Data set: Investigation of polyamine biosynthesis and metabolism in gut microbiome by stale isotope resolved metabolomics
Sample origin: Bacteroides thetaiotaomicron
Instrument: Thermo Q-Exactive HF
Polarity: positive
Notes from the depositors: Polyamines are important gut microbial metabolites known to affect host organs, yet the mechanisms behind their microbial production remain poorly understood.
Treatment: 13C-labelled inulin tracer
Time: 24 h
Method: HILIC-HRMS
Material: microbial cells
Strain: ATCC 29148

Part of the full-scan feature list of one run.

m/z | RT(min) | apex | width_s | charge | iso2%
99.0558 | 4.58 | 3.4e5 | 15 | - | -
257.1132 | 4.59 | 4.8e5 | 15 | - | -
273.1208 | 4.59 | 2.8e5 | 10 | - | -
85.0403 | 4.59 | 2.5e5 | 8 | - | -
280.1629 | 4.59 | 2.1e5 | 39 | - | -
133.1057 | 4.61 | 1.9e6 | 4 | - | -
207.0878 | 4.61 | 1.4e6 | 13 | - | -
384.4030 | 4.61 | 4.1e5 | 49 | - | -
269.1009 | 4.61 | 3.1e5 | 12 | - | -
194.1178 | 4.61 | 2.1e5 | 38 | - | -
279.1592 | 4.62 | 1.2e6 | 85 | - | -
200.1031 | 4.64 | 1.1e6 | 13 | 1 | -
118.0866 | 4.64 | 2.0e6 | 6 | - | -
104.0710 | 4.64 | 1.8e6 | 10 | - | -
129.0660 | 4.64 | 9.0e5 | 13 | - | -
310.3104 | 4.64 | 8.0e5 | 88 | - | -
132.1080 | 4.64 | 2.4e5 | 14 | - | -
337.3295 | 4.65 | 3.3e5 | 76 | - | -
183.0767 | 4.67 | 4.1e5 | 14 | - | -
396.3949 | 4.67 | 3.6e5 | 50 | - | -
441.4052 | 4.67 | 2.9e5 | 24 | - | -
132.0962 | 4.67 | 2.4e5 | 10 | - | -
223.0639 | 4.67 | 1.9e5 | 24 | - | -
128.0821 | 4.67 | 1.9e5 | 28 | - | -
217.0820 | 4.69 | 1.1e6 | 70 | - | -
117.0549 | 4.69 | 5.2e5 | 11 | - | -
336.3261 | 4.70 | 1.1e6 | 95 | - | -
134.0813 | 4.70 | 2.9e5 | 11 | - | -
675.6763 | 4.71 | 6.0e5 | 39 | 1 | -
282.2793 | 4.71 | 3.4e5 | 8 | - | -
356.3719 | 4.72 | 2.7e5 | 50 | - | -
181.0721 | 4.73 | 2.1e5 | 14 | - | -
115.0869 | 4.74 | 5.7e5 | 15 | - | -
338.3656 | 4.75 | 2.3e5 | 38 | - | -
383.3996 | 4.76 | 1.6e6 | 45 | - | -
139.0503 | 4.76 | 1.1e6 | 39 | - | -
302.3055 | 4.76 | 3.2e5 | 3 | - | -
338.3174 | 4.76 | 2.1e5 | 13 | - | -
314.0918 | 4.78 | 4.9e5 | 14 | - | -
211.1088 | 4.78 | 2.8e5 | 15 | - | -
209.1127 | 4.79 | 3.2e5 | 16 | - | -
210.1006 | 4.80 | 9.1e5 | 14 | - | -
163.0391 | 4.80 | 1.9e5 | 40 | - | -
209.0917 | 4.81 | 4.1e5 | 15 | - | -
473.3963 | 4.84 | 8.7e5 | 12 | 1 | -
164.1364 | 4.84 | 5.9e5 | 89 | - | -
137.0589 | 4.84 | 5.1e5 | 11 | - | -
158.0926 | 4.84 | 4.7e5 | 12 | - | -
114.0916 | 4.85 | 1.5e6 | 12 | - | -
292.1292 | 4.85 | 2.6e5 | 14 | - | -
181.1085 | 4.85 | 2.1e5 | 18 | - | -
74.0971 | 4.86 | 2.6e5 | 69 | - | -
132.1079 | 4.88 | 1.9e5 | 10 | - | -
324.1291 | 4.90 | 3.4e5 | 13 | - | -
110.0717 | 4.90 | 2.9e5 | 16 | - | -
730.3589 | 4.90 | 2.0e5 | 42 | - | -
203.1836 | 4.91 | 2.2e6 | 43 | - | -
366.3732 | 4.91 | 5.5e5 | 66 | - | -
126.0664 | 4.91 | 4.5e5 | 14 | - | -
291.1551 | 4.91 | 3.2e5 | 23 | - | -
224.1282 | 4.91 | 3.1e5 | 51 | - | -
334.3103 | 4.91 | 3.1e5 | 36 | - | -
538.1640 | 4.91 | 2.3e5 | 22 | - | -
159.0765 | 4.93 | 7.3e5 | 16 | 1 | -
59.0612 | 4.95 | 8.5e5 | 55 | - | -
322.1621 | 4.95 | 5.2e5 | 13 | - | -
132.0962 | 4.95 | 1.9e5 | 16 | - | -
118.0865 | 4.96 | 2.2e6 | 9 | - | -
107.0707 | 4.96 | 6.3e5 | 83 | - | -
149.0235 | 4.96 | 4.1e5 | 86 | - | -
537.1662 | 4.96 | 3.1e5 | 85 | - | -
449.3852 | 4.96 | 2.0e5 | 13 | - | -
389.1119 | 4.96 | 1.9e5 | 70 | - | -
114.0619 | 4.97 | 7.9e5 | 5 | - | -
452.4042 | 4.98 | 1.5e6 | 14 | 1 | -
114.0721 | 4.98 | 6.1e5 | 4 | - | -
114.0753 | 4.98 | 2.7e5 | 6 | - | -
610.1842 | 5.01 | 3.1e5 | 47 | - | -
115.0636 | 5.02 | 1.5e6 | 13 | - | -
274.2740 | 5.03 | 2.9e5 | 4 | - | -
132.0960 | 5.05 | 1.9e5 | 5 | - | -
114.0628 | 5.06 | 9.5e5 | 5 | - | -
113.7149 | 5.06 | 2.6e5 | 5 | - | -
114.4198 | 5.06 | 2.2e5 | 6 | - | -
113.9309 | 5.06 | 2.1e5 | 13 | - | -
114.0712 | 5.07 | 8.8e5 | 15 | - | -
114.0739 | 5.07 | 3.2e5 | 4 | - | -
131.0493 | 5.07 | 2.5e5 | 14 | - | -
298.1146 | 5.08 | 3.6e5 | 17 | - | -
611.1848 | 5.08 | 1.9e5 | 45 | - | -
166.2099 | 5.09 | 2.2e5 | 5 | - | -
279.1315 | 5.11 | 2.7e5 | 11 | - | -
196.0832 | 5.12 | 4.6e5 | 14 | - | -
133.1057 | 5.13 | 1.8e6 | 4 | - | -
132.1057 | 5.13 | 3.5e5 | 6 | - | -
189.0734 | 5.14 | 2.1e5 | 15 | - | -
118.0866 | 5.15 | 2.2e6 | 7 | - | -
166.0731 | 5.15 | 1.6e6 | 16 | 1 | -
74.0607 | 5.16 | 1.8e6 | 5 | - | -
166.0780 | 5.16 | 6.0e5 | 14 | - | -
